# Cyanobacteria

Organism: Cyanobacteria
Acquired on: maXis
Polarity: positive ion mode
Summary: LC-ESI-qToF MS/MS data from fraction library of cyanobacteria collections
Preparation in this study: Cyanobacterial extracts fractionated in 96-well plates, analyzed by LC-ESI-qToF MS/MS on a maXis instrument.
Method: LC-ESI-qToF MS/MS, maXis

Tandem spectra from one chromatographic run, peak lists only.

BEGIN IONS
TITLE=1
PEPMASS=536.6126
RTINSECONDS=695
536.613 100
534.335 8
533.836 21
533.469 12
533.335 8
504.292 10
494.557 8
473.898 8
444.380 8
434.293 9
422.413 12
400.816 8
399.363 9
363.782 8
346.233 8
320.869 8
285.329 8
284.294 8
270.322 11
268.303 16
257.065 8
247.142 8
242.195 8
227.181 8
222.103 8
221.114 7
172.168 8
104.873 7
END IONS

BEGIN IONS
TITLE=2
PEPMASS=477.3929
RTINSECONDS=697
477.389 100
475.809 6
475.506 5
475.438 15
475.407 10
475.323 7
474.482 5
439.451 5
439.109 6
433.853 7
430.832 6
422.474 5
412.992 5
411.036 5
409.215 5
364.450 6
317.264 6
289.225 5
270.325 6
256.260 6
242.294 5
237.038 5
228.966 5
226.956 8
211.243 6
193.016 6
186.994 7
143.027 5
END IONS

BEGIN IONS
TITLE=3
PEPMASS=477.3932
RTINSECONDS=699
475.393 28
475.323 89
432.399 28
431.374 29
393.379 32
376.282 30
359.211 38
340.351 33
326.336 34
325.136 30
295.158 28
270.980 34
261.874 38
257.274 32
256.265 100
243.950 35
242.927 29
237.234 28
229.235 40
228.226 62
227.946 35
226.953 52
214.018 28
205.104 36
190.915 32
158.961 31
153.049 30
102.091 39
END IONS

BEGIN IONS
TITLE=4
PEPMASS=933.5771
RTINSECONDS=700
933.573 100
931.597 32
854.511 15
728.803 12
666.307 13
665.315 13
637.299 17
636.292 27
634.892 12
624.864 11
619.261 12
608.338 10
607.238 11
579.293 13
578.286 11
551.253 18
550.251 21
549.255 18
517.262 13
516.240 11
503.238 14
494.564 12
490.233 11
487.208 11
430.905 13
362.951 11
362.915 13
226.953 60
END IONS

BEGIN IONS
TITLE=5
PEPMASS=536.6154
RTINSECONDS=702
536.608 100
534.546 21
534.488 12
534.364 10
534.312 10
533.543 11
533.427 11
533.393 12
533.329 10
531.350 10
524.613 9
512.855 10
492.574 11
386.218 9
380.346 9
379.291 9
296.332 11
285.324 12
285.291 9
284.283 9
282.160 9
275.797 9
269.320 9
265.178 10
251.182 13
240.260 10
209.093 11
133.099 9
END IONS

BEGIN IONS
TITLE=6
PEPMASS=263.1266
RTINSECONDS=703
263.125 100
261.132 50
260.256 5
208.861 5
195.104 5
192.094 7
190.978 9
180.982 6
129.057 5
119.955 6
END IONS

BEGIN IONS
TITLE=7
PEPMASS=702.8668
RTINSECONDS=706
700.660 12
699.584 15
699.519 39
634.869 28
573.444 10
566.888 18
498.900 33
494.567 13
432.931 15
431.919 19
430.913 100
392.349 11
376.313 12
374.304 12
365.300 12
363.930 12
362.926 71
358.204 23
357.200 16
344.668 10
321.170 11
294.937 28
263.178 14
262.180 20
247.139 9
226.951 73
179.077 9
158.962 37
END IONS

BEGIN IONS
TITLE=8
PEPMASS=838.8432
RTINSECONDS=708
834.637 9
770.842 14
709.171 9
702.863 23
663.957 10
634.871 15
598.764 8
566.889 36
556.311 8
498.901 12
430.913 30
394.315 9
365.051 8
362.920 21
357.199 8
333.160 8
314.028 8
312.309 9
298.230 11
294.936 8
232.910 8
226.951 100
211.055 8
158.963 20
149.135 8
148.955 8
110.014 8
98.984 9
END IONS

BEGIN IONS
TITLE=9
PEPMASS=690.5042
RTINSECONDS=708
690.498 19
688.439 26
687.613 9
687.437 100
686.438 59
670.656 6
655.940 5
620.678 6
483.193 6
475.732 6
470.105 7
454.817 5
433.261 6
423.285 5
420.877 9
419.962 6
377.232 6
362.932 5
350.334 5
350.196 7
337.263 6
298.907 6
263.128 5
226.953 9
218.923 6
206.123 6
179.068 6
158.962 10
END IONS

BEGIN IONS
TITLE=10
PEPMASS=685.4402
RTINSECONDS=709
685.438 100
END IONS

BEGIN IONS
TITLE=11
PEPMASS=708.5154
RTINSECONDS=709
708.510 100
706.492 5
705.490 4
666.464 5
664.455 39
663.999 5
663.585 5
663.454 57
627.476 4
609.386 5
608.395 8
607.390 19
553.338 10
552.335 22
551.331 60
496.271 33
495.266 93
491.683 5
439.204 29
438.243 5
410.828 5
384.146 7
383.141 11
365.934 4
363.172 4
308.135 5
301.066 4
172.179 4
END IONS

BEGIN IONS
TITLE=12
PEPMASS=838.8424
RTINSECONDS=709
835.584 6
770.852 11
718.569 6
703.591 7
702.865 17
685.448 6
634.890 8
609.901 8
585.453 6
567.891 6
566.887 20
563.452 6
507.569 7
498.902 14
466.367 6
430.920 13
423.388 6
362.927 11
337.764 6
298.928 7
226.983 8
226.953 100
176.118 6
175.125 16
173.080 6
158.964 11
146.117 6
105.897 6
END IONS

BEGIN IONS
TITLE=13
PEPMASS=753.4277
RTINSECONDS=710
749.662 8
749.422 8
712.345 10
711.378 14
710.386 30
709.378 42
695.542 7
694.357 18
693.109 8
687.447 24
686.441 37
685.434 100
684.683 9
655.303 7
625.602 8
559.212 8
504.368 9
496.288 8
480.912 9
479.133 8
478.032 8
458.347 10
438.430 8
387.226 9
343.336 8
298.110 9
226.057 10
181.114 8
END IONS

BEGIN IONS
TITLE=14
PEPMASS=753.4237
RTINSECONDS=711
753.423 11
751.516 7
750.492 4
749.514 4
726.487 4
712.397 4
711.385 12
710.380 10
709.382 9
705.458 4
687.449 20
686.853 4
686.545 4
686.434 39
685.535 4
685.438 100
535.265 5
515.015 5
430.921 4
424.278 4
353.112 4
344.906 4
315.184 4
290.283 4
226.952 11
218.927 4
216.923 4
175.088 4
END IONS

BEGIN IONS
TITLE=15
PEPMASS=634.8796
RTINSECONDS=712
632.476 13
632.361 8
631.497 9
631.432 9
621.587 11
620.044 8
618.479 12
566.882 8
561.280 9
550.609 10
498.903 15
432.959 9
430.915 36
366.899 10
363.927 9
362.925 80
359.204 9
340.355 9
306.220 10
289.212 9
283.315 11
226.952 52
225.175 8
213.146 10
177.948 12
164.111 11
158.964 100
107.086 12
END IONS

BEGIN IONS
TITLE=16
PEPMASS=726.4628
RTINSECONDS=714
688.441 1
687.441 11
686.438 46
685.436 100
END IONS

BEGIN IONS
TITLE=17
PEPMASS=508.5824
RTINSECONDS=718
508.578 100
506.562 9
506.446 16
506.404 7
505.543 5
474.217 6
467.893 8
467.264 7
466.495 11
465.498 7
384.144 6
381.795 7
324.346 7
306.891 6
291.316 5
284.300 7
283.311 6
270.321 6
258.310 6
257.268 10
256.261 9
238.959 8
228.230 6
226.952 7
226.254 5
171.943 6
138.124 5
132.991 5
END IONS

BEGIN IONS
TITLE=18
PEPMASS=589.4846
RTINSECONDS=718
589.478 100
587.544 7
587.491 9
587.398 7
586.456 4
571.862 5
557.470 5
554.359 6
523.452 5
521.173 5
499.907 5
494.514 5
485.106 7
478.291 5
473.179 6
450.370 4
430.930 5
388.865 6
346.280 6
314.179 4
281.909 4
256.238 5
252.866 5
226.950 5
207.109 4
179.104 5
154.068 8
90.982 4
END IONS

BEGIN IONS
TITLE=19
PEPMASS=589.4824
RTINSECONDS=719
589.479 100
587.630 2
587.555 5
587.447 4
587.415 6
586.541 3
539.064 2
526.427 2
495.543 2
478.214 2
476.293 2
466.956 2
447.424 3
421.263 3
420.887 4
420.855 2
412.317 2
389.206 2
388.861 2
340.778 2
310.315 2
310.189 2
289.147 2
242.921 2
226.952 2
190.168 3
184.888 3
107.086 3
END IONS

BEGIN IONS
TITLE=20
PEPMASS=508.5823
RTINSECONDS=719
508.579 100
506.564 12
506.525 8
506.454 14
506.370 7
505.516 8
505.454 8
500.861 7
467.511 9
449.265 7
441.407 8
437.239 6
394.268 9
376.951 6
371.887 6
362.304 6
326.200 7
322.347 7
284.323 7
284.291 6
270.315 8
256.266 14
254.277 6
238.948 7
228.234 8
216.919 8
162.068 8
150.981 7
END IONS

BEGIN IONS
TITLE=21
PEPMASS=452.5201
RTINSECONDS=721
452.515 100
450.214 8
449.374 11
435.218 6
432.685 6
413.239 7
407.108 7
387.241 6
385.199 6
382.293 8
371.452 11
348.254 8
335.222 8
324.329 6
322.243 7
317.927 9
301.217 8
259.025 12
256.864 8
256.309 6
250.965 6
239.157 7
226.958 8
216.931 9
193.141 6
190.978 6
178.994 10
151.037 7
END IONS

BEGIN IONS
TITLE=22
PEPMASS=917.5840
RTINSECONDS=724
917.575 100
899.577 12
857.534 11
856.612 9
855.543 16
828.667 9
812.562 11
811.568 19
811.530 9
731.827 9
678.302 10
666.564 9
663.449 9
622.424 9
563.224 9
561.253 8
530.383 10
529.251 9
522.594 9
506.219 10
493.431 9
478.208 9
439.322 9
419.191 10
401.943 10
324.171 9
226.947 32
190.915 11
END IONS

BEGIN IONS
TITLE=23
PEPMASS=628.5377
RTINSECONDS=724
628.534 100
626.481 13
625.668 8
625.609 9
625.484 9
624.634 6
624.382 7
613.760 6
600.372 7
461.299 6
422.871 7
406.325 6
362.947 8
359.220 10
354.904 7
353.271 7
312.285 7
311.288 7
303.227 6
283.335 6
252.882 11
233.171 6
226.944 6
218.914 8
207.133 9
158.964 13
116.991 8
90.973 6
END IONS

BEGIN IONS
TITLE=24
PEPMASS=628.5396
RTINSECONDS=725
628.537 100
626.792 7
626.644 9
626.468 10
625.650 11
625.412 7
625.039 7
610.530 8
565.499 7
532.365 7
520.656 6
495.583 7
493.458 7
449.187 6
362.938 6
358.359 6
357.188 7
341.362 10
312.300 7
312.169 6
311.286 7
292.300 8
282.311 7
271.128 10
234.934 6
226.949 9
215.105 7
136.136 7
END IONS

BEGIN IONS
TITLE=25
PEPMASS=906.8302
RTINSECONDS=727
906.825 8
904.690 8
904.559 9
903.546 10
854.891 7
838.831 10
772.856 8
770.857 50
745.552 7
740.365 7
702.859 32
694.812 8
634.875 36
634.555 7
567.913 9
566.887 20
504.328 7
498.893 8
431.217 9
430.906 29
363.939 7
362.926 25
336.930 8
322.172 8
242.787 7
226.950 100
190.769 7
158.963 17
END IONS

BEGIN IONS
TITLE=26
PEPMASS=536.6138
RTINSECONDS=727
536.609 100
533.829 7
533.487 9
533.343 10
506.115 8
503.144 7
502.528 7
494.519 14
492.563 14
444.406 9
425.319 7
289.178 7
284.325 8
283.318 7
282.311 8
282.280 12
279.236 7
268.310 8
267.212 8
264.130 7
251.173 8
242.247 7
240.273 7
239.179 7
209.140 7
183.120 7
170.964 7
127.882 8
END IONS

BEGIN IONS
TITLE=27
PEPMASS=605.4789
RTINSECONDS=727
605.472 100
603.501 7
603.407 18
563.210 4
522.597 5
517.478 4
506.570 4
504.507 5
438.851 4
384.309 4
381.303 6
327.074 4
319.192 5
307.221 4
282.307 4
279.183 5
261.224 4
257.116 4
220.114 4
216.093 4
207.100 7
200.947 9
196.104 4
190.151 5
187.147 4
139.040 4
132.980 5
94.078 5
END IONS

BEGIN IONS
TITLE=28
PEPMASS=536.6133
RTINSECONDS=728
536.609 100
534.581 14
533.835 16
533.532 12
530.392 11
512.797 10
504.814 8
494.528 12
493.223 8
472.792 10
445.383 8
421.468 8
376.877 10
336.932 9
330.856 9
318.779 8
299.037 9
282.313 14
282.278 12
273.791 9
271.278 9
254.279 8
226.952 15
210.117 10
173.177 8
151.049 11
129.985 9
117.093 12
END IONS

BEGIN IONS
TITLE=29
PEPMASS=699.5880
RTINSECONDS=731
699.582 10
697.557 14
696.657 12
685.558 9
634.869 11
566.886 24
498.900 39
430.914 94
416.255 9
375.250 9
365.295 8
362.926 35
359.219 14
352.854 9
329.104 10
321.168 17
311.292 19
294.947 9
294.178 9
272.135 9
271.136 14
227.958 9
226.953 100
179.100 10
177.089 9
159.878 9
158.965 35
124.899 10
END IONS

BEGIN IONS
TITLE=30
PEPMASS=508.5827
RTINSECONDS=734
508.578 100
506.536 6
505.324 5
468.996 5
464.516 4
462.677 4
454.511 4
451.795 4
444.036 5
441.134 5
440.161 5
439.497 4
439.163 5
433.405 4
381.337 4
364.352 4
351.366 5
334.166 4
316.796 5
287.788 4
284.299 5
270.323 5
256.306 4
256.260 4
255.295 6
227.961 4
111.117 5
82.045 4
END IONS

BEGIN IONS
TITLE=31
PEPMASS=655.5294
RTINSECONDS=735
653.497 100
653.347 10
652.513 14
652.445 9
648.396 9
621.906 7
610.913 7
552.655 7
515.884 9
510.798 7
451.516 8
445.274 9
431.923 7
430.911 8
429.321 7
385.230 8
377.230 14
362.777 9
313.165 8
309.190 7
285.143 8
259.137 9
258.150 8
243.209 10
238.929 7
234.096 8
182.189 7
158.963 7
END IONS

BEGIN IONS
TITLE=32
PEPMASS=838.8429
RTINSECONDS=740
770.849 19
734.817 7
716.251 7
704.862 7
703.888 7
702.863 64
634.878 32
576.396 6
566.894 37
499.920 8
498.902 18
432.920 11
430.918 62
384.353 6
363.948 7
362.926 28
338.969 6
298.915 7
296.947 7
294.945 12
291.192 7
259.102 6
243.946 6
226.951 100
181.093 6
176.127 6
158.963 25
125.095 6
END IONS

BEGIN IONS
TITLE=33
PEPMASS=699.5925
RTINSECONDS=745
699.595 43
696.764 10
696.365 10
677.367 9
675.509 9
634.878 16
575.051 9
566.898 23
533.378 9
514.406 10
498.904 31
470.367 10
435.246 10
431.919 23
431.017 11
430.917 65
375.320 9
374.214 18
363.923 13
362.930 35
359.228 9
267.979 9
263.191 11
232.095 9
226.953 100
207.101 9
159.965 16
158.963 49
END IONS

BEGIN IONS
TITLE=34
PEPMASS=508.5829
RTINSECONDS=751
508.579 100
506.523 8
505.550 5
487.473 5
487.214 6
475.294 5
473.465 6
464.521 7
451.276 6
440.151 6
408.781 5
403.303 6
380.958 5
361.808 5
305.085 6
285.891 5
285.307 6
284.325 5
284.301 6
282.283 5
270.317 6
256.265 5
254.801 5
250.244 5
235.127 5
226.959 7
157.859 5
126.893 5
END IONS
